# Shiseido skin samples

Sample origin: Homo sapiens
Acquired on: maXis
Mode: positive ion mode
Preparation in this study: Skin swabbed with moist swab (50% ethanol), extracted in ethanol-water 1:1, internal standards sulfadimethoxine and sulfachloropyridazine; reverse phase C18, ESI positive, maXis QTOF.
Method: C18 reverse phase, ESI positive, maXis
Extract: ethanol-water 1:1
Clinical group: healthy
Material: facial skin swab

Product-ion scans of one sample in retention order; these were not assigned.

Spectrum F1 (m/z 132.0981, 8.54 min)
(128.964,47%) | (121.025,46%) | (117.973,35%) | (117.959,71%) | (111.022,90%) | (86.095,100%)

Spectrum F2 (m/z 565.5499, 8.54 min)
(563.961,7%) | (550.482,16%) | (530.694,3%) | (486.412,22%) | (475.343,17%) | (367.720,11%)
(364.823,11%) | (364.148,7%) | (362.788,17%) | (313.318,14%) | (311.312,35%) | (310.311,72%)
(309.323,33%) | (299.302,38%) | (284.815,12%) | (284.285,4%) | (283.285,13%) | (282.280,100%)
(281.298,33%) | (281.020,13%) | (167.101,15%)

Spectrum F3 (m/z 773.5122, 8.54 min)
(769.566,71%) | (752.896,100%) | (730.932,47%) | (703.613,61%) | (652.652,17%) | (652.231,9%)
(651.521,13%) | (626.134,68%) | (609.052,22%) | (578.867,60%) | (574.353,28%) | (545.407,45%)
(541.551,90%) | (519.074,85%) | (487.304,55%) | (439.224,27%) | (417.356,83%) | (398.787,47%)
(349.255,42%) | (347.819,15%) | (324.833,45%) | (237.105,68%) | (223.134,29%) | (175.130,61%)
(171.078,79%) | (143.082,28%) | (110.070,52%)

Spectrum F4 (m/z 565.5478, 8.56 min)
(563.433,10%) | (563.373,11%) | (526.753,9%) | (513.288,11%) | (512.689,6%) | (510.326,8%)
(471.714,7%) | (391.288,7%) | (328.335,27%) | (327.329,16%) | (323.012,11%) | (322.277,12%)
(312.313,21%) | (311.309,25%) | (310.309,100%) | (309.341,14%) | (301.305,8%) | (301.187,7%)
(300.314,8%) | (299.318,14%) | (299.293,13%) | (289.927,7%) | (283.281,18%) | (282.281,84%)
(281.286,10%) | (228.078,7%) | (214.130,8%) | (171.139,12%)

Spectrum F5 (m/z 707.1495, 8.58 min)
(704.511,54%) | (704.469,52%) | (677.363,58%) | (667.483,50%) | (662.887,50%) | (662.192,55%)
(556.229,58%) | (537.981,52%) | (480.744,43%) | (448.096,48%) | (447.111,48%) | (446.118,58%)
(431.279,78%) | (425.313,70%) | (391.110,40%) | (373.103,100%) | (371.108,45%) | (358.072,49%)
(342.045,48%) | (299.073,61%) | (297.076,67%) | (286.009,61%) | (285.020,49%) | (284.028,42%)
(266.014,54%) | (234.181,51%) | (227.032,39%) | (147.062,51%)

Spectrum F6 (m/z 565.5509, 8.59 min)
(563.753,4%) | (563.404,5%) | (546.159,5%) | (516.666,7%) | (405.346,7%) | (336.910,6%)
(328.338,5%) | (327.337,20%) | (311.315,25%) | (310.935,5%) | (310.767,5%) | (310.312,63%)
(309.334,10%) | (301.310,7%) | (299.306,14%) | (285.037,4%) | (284.816,4%) | (283.710,3%)
(283.299,13%) | (282.279,100%) | (281.293,20%) | (247.113,8%) | (221.026,7%) | (185.083,7%)
(184.885,5%)

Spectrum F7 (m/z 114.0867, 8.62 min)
(96.077,100%)

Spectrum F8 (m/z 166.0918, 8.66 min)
(125.083,100%) | (121.077,36%)

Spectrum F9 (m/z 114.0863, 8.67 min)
(111.512,100%)

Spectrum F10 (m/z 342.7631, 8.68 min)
(341.217,100%) | (208.897,47%)

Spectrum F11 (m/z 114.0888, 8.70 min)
(114.091,100%) | (98.579,2%)

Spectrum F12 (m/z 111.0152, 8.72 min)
(111.088,10%) | (111.064,35%) | (110.096,23%) | (110.073,100%)

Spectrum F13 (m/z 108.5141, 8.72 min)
(108.519,100%)

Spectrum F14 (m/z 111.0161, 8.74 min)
(104.138,18%) | (100.012,100%)

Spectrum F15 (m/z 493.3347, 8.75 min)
(491.328,24%) | (336.992,63%) | (327.255,100%) | (326.261,86%) | (297.095,16%) | (287.126,64%)
(210.021,41%) | (172.029,72%) | (158.970,77%) | (149.082,69%)

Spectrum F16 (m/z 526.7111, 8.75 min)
(464.799,17%) | (458.931,4%) | (407.293,9%) | (387.786,10%) | (384.780,7%) | (358.815,11%)
(330.310,17%) | (325.804,12%) | (273.171,12%) | (261.185,8%) | (239.905,12%) | (191.903,27%)
(190.901,100%) | (173.151,12%) | (166.059,12%)

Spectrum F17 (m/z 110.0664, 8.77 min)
(110.067,100%) | (86.916,3%)

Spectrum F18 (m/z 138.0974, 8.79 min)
(138.098,100%) | (80.047,26%)

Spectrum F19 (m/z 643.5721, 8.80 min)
(641.435,33%) | (587.533,33%) | (580.660,24%) | (573.603,8%) | (537.328,27%) | (499.229,24%)
(480.124,14%) | (479.899,12%) | (473.306,34%) | (393.295,52%) | (392.297,7%) | (391.305,100%)
(374.302,26%) | (373.336,8%) | (369.896,8%) | (338.332,28%) | (337.969,13%) | (334.148,47%)
(331.148,17%) | (284.816,40%) | (187.143,38%) | (171.015,46%) | (166.048,28%) | (161.986,45%)
(155.012,9%) | (136.988,42%)

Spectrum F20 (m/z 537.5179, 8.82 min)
(535.974,4%) | (535.367,5%) | (520.405,5%) | (500.284,4%) | (497.270,4%) | (477.264,9%)
(457.059,8%) | (439.229,5%) | (387.172,8%) | (383.169,7%) | (378.735,7%) | (365.239,5%)
(337.112,5%) | (326.995,5%) | (324.834,7%) | (299.329,5%) | (299.298,14%) | (285.805,4%)
(283.279,12%) | (282.280,100%) | (281.316,4%) | (281.292,10%) | (281.092,8%) | (279.836,6%)
(264.270,6%) | (241.954,5%) | (189.163,6%) | (166.949,6%)

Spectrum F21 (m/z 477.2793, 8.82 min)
(475.372,18%) | (475.319,100%) | (474.281,14%) | (462.212,13%) | (437.233,14%) | (422.960,14%)
(422.236,22%) | (421.238,33%) | (410.991,21%) | (383.199,19%) | (365.164,58%) | (349.927,19%)
(327.200,10%) | (309.102,58%) | (253.044,15%) | (249.088,22%) | (245.066,8%) | (239.112,17%)
(190.900,16%) | (171.023,26%) | (101.070,24%) | (80.943,21%)

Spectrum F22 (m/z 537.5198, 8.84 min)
(527.989,4%) | (521.396,2%) | (520.008,2%) | (519.474,3%) | (515.871,4%) | (502.667,2%)
(499.290,2%) | (495.290,3%) | (477.310,2%) | (446.715,3%) | (424.735,3%) | (421.234,3%)
(340.860,3%) | (300.307,7%) | (299.306,12%) | (283.277,14%) | (282.319,4%) | (282.277,100%)
(281.294,18%) | (280.256,3%) | (206.892,4%) | (198.857,3%) | (99.080,4%)

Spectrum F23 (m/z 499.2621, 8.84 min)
(497.552,30%) | (497.238,32%) | (457.231,58%) | (453.723,35%) | (449.004,20%) | (447.264,57%)
(407.845,78%) | (357.365,48%) | (344.900,55%) | (303.825,100%) | (299.873,47%) | (286.836,75%)
(284.815,83%) | (283.889,20%)

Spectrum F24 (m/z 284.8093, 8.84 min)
(283.190,34%) | (283.145,29%) | (267.125,9%) | (261.892,100%) | (251.912,38%) | (233.909,74%)
(180.063,52%)

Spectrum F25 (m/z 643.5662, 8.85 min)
(641.421,59%) | (641.269,35%) | (640.442,100%) | (640.386,29%) | (601.947,33%) | (589.482,49%)
(588.554,39%) | (587.747,43%) | (485.208,35%) | (408.307,45%) | (391.298,62%) | (377.774,20%)
(371.252,51%) | (349.854,12%) | (306.846,39%) | (294.104,12%) | (268.810,32%) | (224.060,49%)
(219.098,47%) | (169.197,44%) | (113.071,10%)

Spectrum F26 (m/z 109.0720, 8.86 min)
(109.114,18%) | (109.075,100%)

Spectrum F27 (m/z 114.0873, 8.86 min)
(114.090,100%) | (96.078,11%) | (83.059,13%)

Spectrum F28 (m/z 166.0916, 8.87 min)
(127.092,14%) | (125.081,46%) | (124.085,100%) | (124.048,23%) | (123.093,25%) | (80.946,22%)

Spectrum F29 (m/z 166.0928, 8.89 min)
(166.093,100%) | (125.086,22%) | (107.052,18%)

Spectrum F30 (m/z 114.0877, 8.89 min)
(114.091,100%) | (114.061,12%) | (113.066,8%)

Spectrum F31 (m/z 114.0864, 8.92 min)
(114.091,100%) | (114.072,31%) | (114.052,6%) | (113.070,8%)

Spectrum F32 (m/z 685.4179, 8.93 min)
(683.495,52%) | (683.452,51%) | (682.561,48%) | (680.930,45%) | (668.223,37%) | (665.463,100%)
(629.372,48%) | (610.402,42%) | (609.409,38%) | (608.392,29%) | (560.513,43%) | (552.320,53%)
(456.746,58%) | (443.211,36%) | (400.741,33%) | (366.809,60%) | (358.809,34%) | (345.985,60%)
(273.171,57%) | (262.823,70%) | (242.020,30%) | (208.909,61%) | (191.181,58%) | (190.910,53%)
(180.865,30%) | (175.128,53%) | (155.186,63%) | (150.072,43%)

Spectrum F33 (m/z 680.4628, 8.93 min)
(678.674,10%) | (678.602,13%) | (665.457,11%) | (664.455,94%) | (663.455,100%) | (661.505,13%)
(615.719,14%) | (607.388,57%) | (594.954,14%) | (579.523,11%) | (572.145,21%) | (552.330,17%)
(551.326,37%) | (514.401,11%) | (510.156,11%) | (495.256,40%) | (493.391,10%) | (441.184,14%)
(439.202,55%) | (422.747,12%) | (383.243,13%) | (383.138,52%) | (344.973,10%) | (328.086,10%)
(327.074,28%) | (268.920,12%) | (251.045,13%) | (122.081,11%)

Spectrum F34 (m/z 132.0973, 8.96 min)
(132.100,100%) | (119.957,12%) | (116.969,21%) | (115.963,15%) | (101.883,4%) | (87.098,22%)
(86.096,80%) | (85.120,7%)

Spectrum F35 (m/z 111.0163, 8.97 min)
(111.070,12%) | (111.050,19%) | (110.100,25%) | (110.068,100%)

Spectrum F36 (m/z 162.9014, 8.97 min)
(148.963,100%) | (117.063,24%) | (114.957,77%)

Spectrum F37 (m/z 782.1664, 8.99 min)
(780.509,74%) | (744.202,82%) | (664.459,65%) | (647.481,42%) | (594.161,40%) | (551.344,39%)
(532.368,57%) | (523.114,43%) | (500.797,48%) | (429.107,36%) | (410.761,35%) | (376.098,35%)
(374.105,58%) | (373.098,51%) | (373.067,33%) | (371.104,59%) | (363.041,34%) | (357.065,47%)
(300.063,100%) | (292.122,38%) | (283.055,36%) | (277.144,43%) | (268.993,39%) | (227.100,44%)
(225.062,52%) | (196.136,57%) | (117.089,61%) | (116.080,63%)

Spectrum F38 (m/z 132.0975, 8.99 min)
(132.101,100%) | (120.962,6%) | (118.964,21%) | (117.958,21%) | (116.970,24%) | (97.009,33%)
(86.096,9%)

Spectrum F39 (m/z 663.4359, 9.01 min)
(608.374,24%) | (607.386,54%) | (603.549,16%) | (552.337,60%) | (551.323,80%) | (496.271,55%)
(495.263,100%) | (441.199,23%) | (440.259,18%) | (439.204,33%) | (413.011,24%) | (397.301,17%)
(391.299,24%) | (385.839,16%) | (384.146,18%) | (383.141,42%) | (373.083,16%) | (345.091,16%)
(328.088,30%) | (327.080,16%) | (322.962,23%) | (307.118,25%) | (284.817,22%) | (263.161,17%)
(255.044,17%) | (251.060,27%) | (175.141,22%) | (136.998,18%)

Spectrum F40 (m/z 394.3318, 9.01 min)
(392.210,62%) | (354.053,100%) | (330.819,96%) | (322.252,62%) | (280.139,80%) | (249.080,61%)
(226.948,37%) | (225.148,85%) | (210.890,54%) | (159.906,24%) | (158.959,94%) | (154.166,69%)

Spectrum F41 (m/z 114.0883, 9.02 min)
(114.090,100%) | (114.064,5%) | (113.068,19%)

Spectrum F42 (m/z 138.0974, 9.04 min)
(138.126,80%) | (138.084,63%) | (137.106,86%) | (137.074,100%)

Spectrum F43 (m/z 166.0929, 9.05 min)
(166.095,100%) | (125.082,30%) | (124.085,11%) | (119.047,16%)

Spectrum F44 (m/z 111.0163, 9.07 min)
(98.961,100%)

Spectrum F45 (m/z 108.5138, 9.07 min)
(108.053,100%)

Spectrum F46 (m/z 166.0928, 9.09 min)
(150.065,34%) | (139.094,60%) | (125.083,100%) | (124.085,46%)

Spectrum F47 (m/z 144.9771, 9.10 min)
(133.960,12%) | (131.962,5%) | (123.962,12%) | (121.967,100%) | (103.954,27%)

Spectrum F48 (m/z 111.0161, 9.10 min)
(108.518,30%) | (100.509,100%) | (99.512,82%)

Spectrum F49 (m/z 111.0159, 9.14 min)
(107.890,79%) | (103.088,100%)

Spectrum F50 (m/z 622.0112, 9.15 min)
(618.965,16%) | (601.000,25%) | (540.002,100%) | (476.005,49%) | (457.979,20%) | (437.203,25%)
(423.213,21%) | (417.175,26%) | (396.953,17%) | (395.202,15%) | (393.971,25%) | (381.253,19%)
(366.840,16%) | (358.830,29%) | (339.341,19%) | (334.924,21%) | (332.962,21%) | (325.784,23%)
(309.953,20%) | (307.970,18%) | (302.814,20%) | (284.814,20%) | (283.162,16%) | (271.085,19%)
(265.992,30%) | (248.928,32%) | (227.929,34%) | (180.980,21%)

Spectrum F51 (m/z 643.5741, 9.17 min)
(641.332,51%) | (633.868,17%) | (625.905,61%) | (618.033,76%) | (598.401,34%) | (584.861,44%)
(579.547,34%) | (487.729,44%) | (483.014,44%) | (463.392,46%) | (405.199,99%) | (392.323,40%)
(391.304,31%) | (387.205,57%) | (383.053,66%) | (363.026,100%) | (360.745,54%) | (337.121,61%)
(201.130,18%) | (171.013,57%) | (164.056,87%) | (121.015,83%) | (101.069,66%)
